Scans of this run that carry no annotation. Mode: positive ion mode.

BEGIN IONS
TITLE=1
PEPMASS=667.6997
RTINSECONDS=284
221.1260 86
177.1021 375
155.0902 133
146.0855 160
144.0684 82
133.0780 999
130.0784 115
124.0736 287
123.0734 89
102.0613 326
89.0544 638
87.0388 145
80.0499 117
73.0241 111
END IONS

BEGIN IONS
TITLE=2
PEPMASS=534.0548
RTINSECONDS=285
221.1290 62
177.1055 366
155.0932 91
146.0877 122
144.0717 62
133.0807 999
130.0811 112
124.0761 355
123.0758 89
102.0635 397
89.0562 959
87.0405 187
80.0513 206
73.0255 310
END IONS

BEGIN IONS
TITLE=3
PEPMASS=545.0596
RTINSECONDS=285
221.1302 59
177.1052 350
155.0929 79
146.0878 128
144.0714 63
134.0841 63
133.0806 999
131.0650 59
124.0757 334
102.0635 363
89.0561 729
87.0404 141
80.0513 181
73.0256 220
END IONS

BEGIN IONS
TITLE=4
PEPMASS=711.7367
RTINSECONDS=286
221.1296 80
177.1053 437
166.0833 92
158.1115 189
155.0931 117
146.0883 129
144.0960 136
144.0711 126
133.0806 999
124.0759 307
102.0635 273
89.0562 549
87.0404 116
80.0512 89
END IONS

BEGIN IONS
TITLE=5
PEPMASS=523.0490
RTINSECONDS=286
177.1057 355
174.0646 52
155.0929 75
146.0875 127
134.0840 64
133.0806 999
124.0757 404
111.0683 52
102.0637 379
90.0595 57
89.0562 969
87.0408 174
80.0515 196
73.0252 313
END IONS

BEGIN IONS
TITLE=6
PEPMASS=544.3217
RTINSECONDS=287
233.1425 103
177.1042 41
145.0980 82
144.0947 999
137.0894 36
133.0793 128
124.0752 48
123.0742 160
102.0862 91
102.0501 149
89.0552 114
87.0394 75
84.0765 45
73.0246 34
END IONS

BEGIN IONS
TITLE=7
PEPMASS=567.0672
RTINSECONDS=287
221.1273 66
177.1034 372
155.0913 78
146.0865 135
144.0694 52
134.0827 54
133.0792 999
131.0634 77
124.0743 369
102.0624 379
89.0550 742
87.0396 147
80.0505 171
73.0246 227
END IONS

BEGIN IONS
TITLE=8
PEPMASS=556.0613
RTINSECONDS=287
221.1278 60
177.1035 386
158.1095 65
155.0906 77
146.0865 133
134.0819 69
133.0792 999
131.0634 64
124.0742 385
102.0622 423
89.0552 762
87.0395 146
80.0505 172
73.0247 241
END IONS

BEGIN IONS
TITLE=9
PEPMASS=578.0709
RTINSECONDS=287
221.1278 58
177.1033 367
155.0913 97
146.0864 144
144.0698 59
134.0828 70
133.0792 999
131.0638 55
124.0744 334
102.0624 383
89.0552 760
87.0396 144
80.0502 180
73.0247 212
END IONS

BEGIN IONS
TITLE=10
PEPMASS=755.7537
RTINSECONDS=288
221.1280 101
177.1037 451
166.0814 127
155.0915 87
146.0864 143
144.0943 261
144.0695 134
133.0792 999
131.0635 74
124.0743 268
102.0622 176
89.0552 525
87.0396 129
80.0504 76
END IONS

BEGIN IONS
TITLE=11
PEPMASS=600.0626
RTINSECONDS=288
221.1192 64
177.0967 378
155.0853 93
146.0809 142
144.0645 61
134.0777 63
133.0742 999
131.0586 54
124.0698 344
102.0584 383
89.0517 751
87.0364 152
80.0474 165
73.0219 218
END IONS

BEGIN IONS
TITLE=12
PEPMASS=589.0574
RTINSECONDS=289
343.1370 68
221.1182 57
177.0969 378
155.0855 89
146.0812 150
144.0640 61
134.0775 63
133.0742 999
124.0697 334
102.0585 351
89.0518 678
87.0366 133
80.0473 147
73.0219 199
END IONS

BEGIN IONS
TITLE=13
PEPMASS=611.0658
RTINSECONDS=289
221.1196 70
180.0868 65
177.0968 396
155.0855 99
146.0811 168
144.0645 62
134.0778 63
133.0742 999
124.0697 379
102.0585 381
89.0518 705
87.0363 150
80.0475 153
73.0219 178
END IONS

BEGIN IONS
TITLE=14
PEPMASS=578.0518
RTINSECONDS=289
221.1183 52
177.0970 318
155.0853 103
146.0813 127
134.0778 72
133.0741 999
131.0592 60
124.0696 351
117.0812 59
102.0587 402
89.0519 809
87.0365 165
80.0475 174
73.0217 203
END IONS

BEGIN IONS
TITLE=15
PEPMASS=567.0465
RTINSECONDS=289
221.1200 72
177.0966 425
155.0845 111
146.0810 130
144.0629 76
133.0743 999
131.0590 102
124.0706 360
102.0582 467
90.0555 90
89.0519 903
87.0366 240
80.0473 253
73.0220 282
END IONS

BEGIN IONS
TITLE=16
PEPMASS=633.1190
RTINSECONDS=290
221.1330 69
177.1076 376
155.0952 97
146.0899 154
134.0854 64
133.0824 999
131.0666 62
124.0774 366
117.0882 57
102.0648 363
89.0573 718
87.0416 157
80.0523 158
73.0264 184
END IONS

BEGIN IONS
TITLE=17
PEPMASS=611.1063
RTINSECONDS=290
221.1330 65
180.0976 69
177.1078 395
155.0953 120
146.0898 142
134.0858 63
133.0825 999
131.0663 70
124.0774 403
102.0650 392
89.0574 689
87.0415 162
80.0523 173
73.0264 157
END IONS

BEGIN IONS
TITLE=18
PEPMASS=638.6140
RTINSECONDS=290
221.1328 104
177.1078 460
166.0858 114
155.0950 96
146.0900 164
144.0736 136
133.0825 999
131.0664 70
124.0775 339
102.0648 351
89.0573 662
87.0416 135
80.0522 128
73.0264 141
END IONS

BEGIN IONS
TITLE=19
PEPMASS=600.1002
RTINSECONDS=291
221.1334 54
177.1078 370
175.0911 57
155.0950 100
146.0901 137
133.0825 999
131.0672 59
124.0773 341
117.0874 47
102.0646 380
89.0575 731
87.0415 150
80.0521 175
73.0265 220
END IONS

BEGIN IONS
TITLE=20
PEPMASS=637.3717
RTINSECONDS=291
221.1327 97
177.1080 460
166.0854 82
155.0949 97
146.0900 157
144.0734 130
134.0861 70
133.0826 999
124.0775 302
102.0647 311
89.0574 682
87.0416 145
80.0528 123
73.0265 152
END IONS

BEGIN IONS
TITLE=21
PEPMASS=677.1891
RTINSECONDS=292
221.1480 73
177.1197 418
155.1055 135
146.0999 180
134.0949 69
133.0914 999
131.0753 70
124.0858 389
117.0957 56
102.0717 338
89.0633 619
87.0475 141
80.0577 138
73.0312 129
END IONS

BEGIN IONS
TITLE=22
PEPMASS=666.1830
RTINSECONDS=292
221.1477 74
177.1195 377
155.1055 123
146.0999 186
134.0947 63
133.0914 999
131.0754 69
124.0858 395
117.0957 61
102.0718 371
89.0633 615
87.0476 147
80.0576 144
73.0315 147
END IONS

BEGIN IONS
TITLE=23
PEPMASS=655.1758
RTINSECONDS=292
221.1477 65
177.1195 398
155.1053 134
146.0999 184
134.0947 66
133.0913 999
131.0752 62
124.0857 397
117.0959 57
102.0717 400
89.0634 676
87.0473 138
80.0578 166
73.0313 157
END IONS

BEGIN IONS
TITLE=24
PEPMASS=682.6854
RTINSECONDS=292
221.1480 92
177.1197 424
166.0968 79
155.1052 115
146.0999 198
144.0828 115
133.0915 999
131.0754 74
124.0858 322
102.0719 338
89.0633 600
87.0477 137
80.0577 125
73.0313 121
END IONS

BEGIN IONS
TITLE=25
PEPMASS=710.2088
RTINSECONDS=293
221.1474 75
177.1191 426
155.1049 135
146.0993 193
134.0944 68
133.0909 999
131.0750 69
124.0853 370
117.0954 69
102.0713 341
89.0630 627
87.0472 153
80.0575 119
73.0311 139
END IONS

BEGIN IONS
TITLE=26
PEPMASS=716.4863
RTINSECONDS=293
558.3862 113
540.3746 85
522.3637 95
177.1190 173
159.1268 90
158.1238 999
146.0994 80
144.1074 434
133.0910 413
124.0853 150
116.1112 111
102.0708 142
89.0630 258
83.0523 88
END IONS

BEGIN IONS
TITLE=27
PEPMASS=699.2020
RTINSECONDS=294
221.1474 80
177.1191 377
158.1238 61
155.1048 146
146.0995 198
134.0948 63
133.0911 999
131.0752 67
124.0854 392
102.0713 345
89.0631 601
87.0472 144
80.0576 139
73.0312 134
END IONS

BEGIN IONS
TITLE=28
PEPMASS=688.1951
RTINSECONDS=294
177.1190 361
155.1050 137
146.0993 184
133.0909 999
131.0750 67
130.0908 198
127.0799 72
124.0852 361
102.0714 379
89.0629 647
87.0473 133
83.0524 60
80.0575 139
73.0313 130
END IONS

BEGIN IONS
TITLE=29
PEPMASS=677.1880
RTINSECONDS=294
221.1478 67
177.1192 395
155.1048 151
146.0993 186
144.1077 70
134.0951 72
133.0909 999
131.0757 83
124.0851 344
102.0711 378
89.0630 648
87.0471 140
80.0577 164
73.0310 142
END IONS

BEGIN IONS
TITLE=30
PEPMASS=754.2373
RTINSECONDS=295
221.1468 80
177.1190 444
168.1135 65
155.1049 150
146.0994 213
133.0909 999
131.0750 69
124.0853 364
117.0951 67
102.0713 325
89.0630 605
87.0472 163
80.0573 123
73.0311 117
END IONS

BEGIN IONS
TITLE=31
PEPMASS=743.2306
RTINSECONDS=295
221.1469 90
177.1192 430
155.1050 136
146.0994 213
134.0945 64
133.0909 999
131.0753 71
124.0853 377
117.0953 68
102.0713 325
89.0630 544
87.0473 130
80.0573 112
73.0311 98
END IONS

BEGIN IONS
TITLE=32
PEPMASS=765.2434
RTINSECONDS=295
221.1474 83
177.1190 446
168.1134 73
155.1049 148
146.0992 220
133.0909 999
131.0749 70
124.0853 377
117.0953 66
102.0713 307
89.0630 550
87.0472 146
80.0574 116
73.0312 101
END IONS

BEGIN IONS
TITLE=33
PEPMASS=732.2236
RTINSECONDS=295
221.1473 74
177.1190 412
158.1237 242
155.1047 138
146.0993 198
133.0909 999
131.0750 72
124.0854 379
117.0955 65
102.0714 317
89.0631 576
87.0470 143
80.0576 133
73.0312 118
END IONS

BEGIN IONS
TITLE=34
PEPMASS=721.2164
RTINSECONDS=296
221.1463 95
177.1190 360
158.1236 98
155.1052 144
146.0993 191
144.1071 537
133.0907 999
131.0755 77
124.0851 390
102.0710 318
89.0630 573
87.0474 160
80.0573 138
73.0311 105
END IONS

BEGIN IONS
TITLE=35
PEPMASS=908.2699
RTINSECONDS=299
221.1311 123
177.1061 507
175.0900 82
168.1010 93
155.0938 144
146.0887 217
133.0812 999
131.0655 88
124.0763 338
117.0870 86
102.0638 250
89.0564 490
87.0409 136
80.0515 79
END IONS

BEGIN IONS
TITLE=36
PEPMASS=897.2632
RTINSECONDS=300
221.1308 137
177.1060 514
175.0901 82
168.1013 110
155.0937 161
146.0886 240
133.0813 999
131.0657 86
124.0762 327
117.0866 85
102.0640 240
89.0564 473
87.0409 132
80.0516 80
END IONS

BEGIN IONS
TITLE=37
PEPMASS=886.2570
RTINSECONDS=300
221.1311 122
177.1061 491
175.0903 77
168.1011 91
155.0936 153
146.0886 227
133.0811 999
131.0658 95
124.0763 350
117.0867 71
102.0639 252
89.0565 499
87.0407 136
80.0517 76
END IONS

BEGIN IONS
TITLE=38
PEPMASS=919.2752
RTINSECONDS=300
221.1305 133
177.1060 480
175.0900 92
168.1010 90
155.0937 153
146.0886 213
133.0812 999
131.0656 88
124.0761 320
117.0867 84
102.0638 234
89.0565 440
87.0408 131
80.0515 66
END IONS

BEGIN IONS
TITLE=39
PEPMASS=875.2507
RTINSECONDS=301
221.1311 114
177.1062 481
175.0904 87
168.1012 100
155.0934 156
146.0887 235
133.0813 999
131.0654 73
124.0763 334
117.0865 82
102.0639 265
89.0565 480
87.0409 159
80.0516 81
END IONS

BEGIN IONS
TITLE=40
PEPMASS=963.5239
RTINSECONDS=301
221.1250 131
177.1011 504
175.0858 89
168.0966 113
155.0894 142
146.0847 220
133.0775 999
131.0620 106
124.0728 304
117.0835 86
102.0610 192
89.0540 491
87.0386 137
80.0493 74
END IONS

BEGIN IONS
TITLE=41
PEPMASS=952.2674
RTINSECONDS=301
221.1248 141
177.1013 542
175.0856 101
168.0966 112
155.0895 139
146.0846 214
134.0810 72
133.0776 999
131.0619 93
124.0727 308
117.0837 88
102.0611 215
89.0540 482
87.0384 139
END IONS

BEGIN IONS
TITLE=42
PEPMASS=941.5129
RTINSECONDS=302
221.1250 125
199.1130 68
177.1012 485
175.0857 80
168.0968 91
155.0895 149
146.0849 240
133.0777 999
131.0618 96
124.0729 292
117.0834 84
102.0611 208
89.0541 453
87.0386 133
END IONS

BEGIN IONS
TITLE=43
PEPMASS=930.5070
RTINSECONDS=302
221.1246 141
177.1014 483
175.0853 79
168.0958 85
155.0891 124
146.0844 210
133.0776 999
131.0616 94
124.0725 296
117.0835 76
102.0609 231
89.0539 490
87.0383 143
80.0491 82
END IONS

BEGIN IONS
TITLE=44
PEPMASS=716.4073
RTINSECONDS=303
559.3275 90
558.3241 284
177.0997 191
159.1090 89
158.1063 999
146.0832 104
133.0763 428
124.0717 180
116.0981 69
115.0668 70
102.0601 147
89.0532 264
87.0378 65
83.0431 108
END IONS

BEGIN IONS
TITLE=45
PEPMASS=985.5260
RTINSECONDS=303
221.1224 147
177.0994 533
175.0831 93
168.0951 100
166.0779 97
155.0882 116
146.0830 233
133.0763 999
131.0609 101
124.0717 291
117.0824 94
102.0600 180
89.0532 483
87.0377 148
END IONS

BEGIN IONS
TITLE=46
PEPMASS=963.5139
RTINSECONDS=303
221.1228 145
177.0998 473
175.0831 98
168.0948 102
155.0883 107
146.0833 195
144.0660 84
133.0761 999
131.0605 111
124.0716 300
102.0602 169
89.0534 488
87.0380 121
80.0486 85
END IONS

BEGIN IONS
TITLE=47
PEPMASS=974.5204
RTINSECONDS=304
464.2506 155
221.1223 165
177.0997 564
175.0832 110
168.0948 95
166.0775 119
155.0884 127
146.0830 194
133.0761 999
131.0607 94
124.0717 296
102.0598 232
89.0530 467
87.0376 153
END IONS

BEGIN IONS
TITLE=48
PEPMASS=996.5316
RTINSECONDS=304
221.1230 156
188.0897 97
177.0997 568
175.0835 111
168.0950 108
166.0781 124
155.0882 104
146.0824 177
144.0669 145
133.0761 999
124.0716 254
102.0598 174
89.0531 488
87.0377 145
END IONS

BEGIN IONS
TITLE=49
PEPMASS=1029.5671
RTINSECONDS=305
221.1283 178
210.1074 112
188.0952 122
177.1038 593
166.0818 180
146.0868 190
144.0702 124
133.0795 999
124.0747 118
117.0849 104
113.0532 94
102.0626 112
89.0549 462
87.0392 95
END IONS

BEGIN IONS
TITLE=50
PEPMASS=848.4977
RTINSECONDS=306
848.4960 66
273.1519 138
272.1486 999
241.1064 168
226.1077 65
177.1115 158
144.1006 79
133.0852 339
129.0541 399
126.0906 193
124.0803 133
102.0666 86
101.0230 125
89.0590 234
END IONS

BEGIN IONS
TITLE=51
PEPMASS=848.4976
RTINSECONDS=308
848.4899 78
273.1516 180
272.1483 999
241.1063 116
177.1117 132
146.0934 65
144.1017 77
133.0849 258
129.0534 405
126.0902 164
124.0802 92
102.0663 67
101.0228 109
89.0591 115
END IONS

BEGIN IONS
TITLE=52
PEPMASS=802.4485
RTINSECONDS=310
245.1172 122
244.1145 904
231.1025 95
230.0994 999
213.0719 107
212.0892 110
177.1098 205
144.0994 315
133.0837 364
127.0730 100
126.0887 125
113.0579 559
102.0655 95
89.0580 225
END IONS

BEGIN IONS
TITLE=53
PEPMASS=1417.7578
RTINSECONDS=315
865.5508 40
848.5449 23
847.5378 46
785.5918 28
768.5821 32
767.5810 67
749.5731 42
473.2554 27
376.2921 58
375.2897 223
359.2859 30
358.2829 276
357.2791 999
339.2687 51
END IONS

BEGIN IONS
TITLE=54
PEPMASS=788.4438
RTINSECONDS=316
594.3298 70
307.1909 37
289.1808 41
244.1186 134
233.1548 101
231.1059 118
230.1026 999
212.0920 107
133.0861 42
130.0863 72
127.0744 36
123.0803 103
113.0596 465
89.0586 36
END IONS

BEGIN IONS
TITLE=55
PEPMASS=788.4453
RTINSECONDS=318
594.3275 51
289.1813 49
244.1182 81
233.1549 108
231.1055 119
230.1030 999
212.0925 84
177.1125 52
133.0863 81
130.0860 65
127.0749 40
123.0799 83
113.0597 468
89.0603 42
END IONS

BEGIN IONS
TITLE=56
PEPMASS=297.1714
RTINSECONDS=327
271.1459 167
180.1019 660
166.0875 999
164.0715 211
154.0753 564
140.0779 141
136.0767 162
132.0802 158
131.0733 937
126.0908 290
125.0843 300
124.0755 205
120.0801 123
110.0606 209
END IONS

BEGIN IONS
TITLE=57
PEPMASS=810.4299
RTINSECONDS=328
810.4277 999
808.4115 43
652.3351 109
258.1364 29
221.1422 27
177.1162 35
169.0848 32
141.0905 28
133.0862 105
123.0824 30
123.0425 61
113.0599 43
97.0657 47
89.0596 41
END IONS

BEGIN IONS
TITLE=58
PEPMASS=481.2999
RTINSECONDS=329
466.3015 87
463.2871 54
426.1982 120
383.3326 130
341.2866 61
251.1267 56
237.1135 54
215.1805 56
181.0840 66
162.1131 999
161.1335 108
126.0221 78
123.0430 57
109.1015 60
END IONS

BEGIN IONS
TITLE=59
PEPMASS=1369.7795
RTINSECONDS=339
718.5882 31
717.5853 68
700.5779 33
699.5749 61
361.3034 31
360.2999 263
359.2964 999
342.2883 31
341.2856 121
323.2756 58
END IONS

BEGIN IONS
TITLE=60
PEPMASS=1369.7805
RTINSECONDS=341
718.5918 30
717.5841 54
700.5812 34
699.5740 58
361.3037 33
360.3000 249
359.2965 999
342.2893 32
341.2857 142
323.2745 72
END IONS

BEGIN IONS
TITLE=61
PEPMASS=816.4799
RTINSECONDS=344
359.2969 311
273.1550 120
272.1509 999
233.1556 80
226.1088 147
197.0778 55
195.1013 53
160.0967 84
137.0959 63
123.0814 96
123.0430 75
115.0761 73
113.0606 919
95.0495 58
END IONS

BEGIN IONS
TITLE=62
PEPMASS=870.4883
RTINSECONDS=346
870.4888 999
868.4677 117
867.3729 58
713.3991 30
437.1969 52
425.2160 34
411.2538 38
197.0815 43
195.0988 35
181.0840 32
133.0862 51
123.0806 67
123.0428 38
99.0426 31
END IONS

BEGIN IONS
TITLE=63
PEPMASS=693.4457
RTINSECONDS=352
693.4470 999
622.4232 46
621.4248 125
385.1814 24
329.1606 22
255.1219 23
253.1049 26
237.1125 27
209.0807 29
197.0798 30
177.1125 22
137.0600 33
123.0805 39
123.0424 47
END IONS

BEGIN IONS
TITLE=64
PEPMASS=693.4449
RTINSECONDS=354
693.4454 999
622.4302 40
621.4251 124
369.1935 26
335.2186 27
329.1613 25
237.1128 34
197.0824 38
193.0846 24
181.0859 33
139.0755 25
137.0593 41
133.0870 40
123.0420 42
END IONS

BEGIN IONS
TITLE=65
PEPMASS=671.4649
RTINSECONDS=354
669.3493 224
369.1892 203
341.1698 220
295.1490 226
255.1202 231
237.1098 314
195.1004 217
193.0857 198
181.0852 355
137.0595 215
131.0714 999
123.0419 312
103.0768 195
102.0674 210
END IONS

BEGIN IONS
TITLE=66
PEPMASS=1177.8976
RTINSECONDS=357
787.6070 20
786.6037 77
785.6010 136
767.5895 27
393.3037 21
376.2964 46
375.2934 178
359.2896 33
358.2861 262
357.2828 999
339.2720 62
END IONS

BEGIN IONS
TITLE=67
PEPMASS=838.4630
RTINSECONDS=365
838.4662 999
835.4234 64
680.3668 46
523.2919 46
337.1090 83
309.1721 42
237.1116 43
211.0982 46
179.1084 46
123.0807 59
123.0422 86
113.0591 59
99.0438 41
97.0653 58
END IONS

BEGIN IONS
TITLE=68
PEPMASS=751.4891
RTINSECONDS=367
751.4890 999
679.4684 70
441.2086 31
439.2317 33
439.1993 36
437.2247 37
437.1924 52
435.2358 31
435.2046 45
337.1071 87
173.0232 40
149.0617 69
123.0825 37
123.0426 31
END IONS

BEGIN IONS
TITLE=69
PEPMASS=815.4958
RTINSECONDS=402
815.4944 999
471.2238 31
365.1387 29
291.2349 26
211.0970 22
209.0797 23
197.0799 24
177.1150 40
166.0918 22
144.0772 28
133.0865 49
123.0421 35
97.0659 27
89.0605 25
END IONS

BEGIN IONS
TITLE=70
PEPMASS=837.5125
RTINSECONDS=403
837.5084 999
835.5322 28
835.0234 29
499.2548 24
495.2495 29
365.1443 40
247.2095 36
237.1119 27
197.0797 32
195.1006 24
177.1142 26
137.0566 24
133.0867 61
123.0420 31
END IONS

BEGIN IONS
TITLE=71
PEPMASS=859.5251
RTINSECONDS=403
859.5214 999
515.2618 43
291.2357 38
237.1127 37
223.0998 37
209.0829 37
197.0812 72
195.1027 54
177.1135 47
166.0924 42
137.0574 35
133.0868 94
123.0422 57
89.0611 35
END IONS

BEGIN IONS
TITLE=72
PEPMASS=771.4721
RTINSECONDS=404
771.4696 999
768.4691 23
427.2307 30
365.1427 29
291.2341 34
267.1240 22
247.2096 35
237.1119 22
197.0795 22
177.1135 44
137.0582 31
133.0864 68
123.0421 28
89.0600 57
END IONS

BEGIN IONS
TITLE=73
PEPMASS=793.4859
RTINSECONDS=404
793.4836 999
791.5045 29
455.2258 27
451.2375 39
407.2117 24
365.1428 41
291.2346 40
247.2101 37
197.0813 27
177.1148 48
166.0936 27
133.0872 60
123.0421 49
89.0600 32
END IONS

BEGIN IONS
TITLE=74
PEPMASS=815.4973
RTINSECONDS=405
815.4956 999
471.2233 57
415.1987 42
311.1466 51
247.2081 42
237.1118 68
209.0784 64
197.0800 43
177.1141 49
137.0593 71
133.0856 82
123.0804 61
123.0428 68
89.0606 46
END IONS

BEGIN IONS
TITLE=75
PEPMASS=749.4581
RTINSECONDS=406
749.4568 999
747.4324 31
746.9523 29
409.2196 27
407.2091 47
365.1398 71
291.2351 30
255.1236 27
247.2079 33
197.0797 34
177.1146 28
133.0874 51
123.0422 32
89.0613 30
END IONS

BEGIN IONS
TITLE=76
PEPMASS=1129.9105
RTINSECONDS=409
361.3046 34
360.3010 263
359.2977 999
342.2906 35
341.2871 144
323.2768 46
263.2024 24
249.1869 26
245.2289 24
223.1711 24
209.1552 25
195.1397 28
169.1238 25
149.1335 27
END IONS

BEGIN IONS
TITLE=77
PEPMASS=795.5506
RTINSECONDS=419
795.5506 999
793.5346 17
341.1644 7
295.1537 7
255.1185 6
237.1136 6
209.0789 8
181.0851 7
179.0729 6
139.0754 8
138.0642 6
133.0869 7
123.0805 12
123.0430 8
END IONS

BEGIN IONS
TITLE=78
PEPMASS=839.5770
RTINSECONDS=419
839.5766 999
837.5663 11
836.6236 6
467.2350 6
329.1635 6
283.1164 6
253.1430 6
209.0812 5
197.0790 9
195.1020 6
193.0854 7
181.0853 8
133.0862 8
123.0423 11
END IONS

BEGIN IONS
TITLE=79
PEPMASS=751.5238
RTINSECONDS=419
751.5242 999
749.5073 12
329.1591 6
295.1556 6
237.1116 8
211.0938 7
209.0780 12
197.0807 8
181.0865 9
164.0802 6
137.0588 10
123.0812 13
123.0422 12
109.0636 6
END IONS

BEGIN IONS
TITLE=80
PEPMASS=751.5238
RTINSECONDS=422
751.5236 999
123.0421 5
END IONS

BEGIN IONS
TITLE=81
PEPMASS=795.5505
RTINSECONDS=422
795.5503 999
133.0865 5
END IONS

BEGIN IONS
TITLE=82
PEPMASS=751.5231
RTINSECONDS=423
751.5237 999
END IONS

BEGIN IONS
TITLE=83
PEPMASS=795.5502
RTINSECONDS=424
795.5500 999
END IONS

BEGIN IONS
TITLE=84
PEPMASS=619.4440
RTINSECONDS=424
619.4440 999
558.0224 8
540.0105 23
END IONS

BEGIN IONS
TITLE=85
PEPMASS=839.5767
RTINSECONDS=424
839.5769 999
133.0871 6
123.0802 6
123.0441 7
END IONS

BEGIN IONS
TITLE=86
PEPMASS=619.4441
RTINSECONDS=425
619.4442 999
540.0106 16
END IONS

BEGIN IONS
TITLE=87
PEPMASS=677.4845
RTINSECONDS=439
677.4853 999
675.4601 12
642.4083 19
445.2402 15
355.2824 15
329.1601 15
211.0957 11
209.0791 15
197.0779 17
181.0845 11
137.0579 13
131.0704 21
123.0796 22
123.0418 17
END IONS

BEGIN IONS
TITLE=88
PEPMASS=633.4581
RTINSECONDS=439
633.4581 999
631.4420 20
329.1607 32
311.1486 12
295.1531 12
255.1206 16
237.1112 14
197.0789 21
181.0839 20
137.0573 20
123.0795 15
123.0428 18
113.0592 13
97.0646 13
END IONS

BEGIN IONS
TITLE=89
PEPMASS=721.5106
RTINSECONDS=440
721.5112 999
446.2383 20
445.2384 35
351.1823 20
329.1602 20
255.1225 20
253.1082 21
209.0787 19
197.0792 20
195.1000 24
137.0580 25
123.0800 25
123.0415 31
97.0648 20
END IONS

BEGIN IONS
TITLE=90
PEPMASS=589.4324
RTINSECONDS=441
589.4318 999
587.4142 9
341.1603 15
329.1580 22
267.1213 9
255.1239 15
237.1111 9
211.0956 11
207.1012 10
197.0811 13
195.0990 12
181.0851 21
137.0581 19
123.0425 17
END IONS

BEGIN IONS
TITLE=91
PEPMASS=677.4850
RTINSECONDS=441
677.4855 999
675.3696 15
642.4162 15
445.2359 15
341.1580 18
329.1580 15
267.1234 11
255.1234 13
223.0927 19
209.0816 15
195.1015 13
137.0567 21
123.0800 25
123.0414 20
END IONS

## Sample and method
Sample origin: Homo sapiens
Mass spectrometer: maXis
Study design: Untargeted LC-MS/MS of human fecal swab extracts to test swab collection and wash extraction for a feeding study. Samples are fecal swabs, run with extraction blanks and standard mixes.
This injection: method: C18 RP-UHPLC, positive ESI, Bruker maXis Impact HD; extract: 90% ethanol, resuspended in 50% methanol; material: feces (swab extract)
Title: feeding study
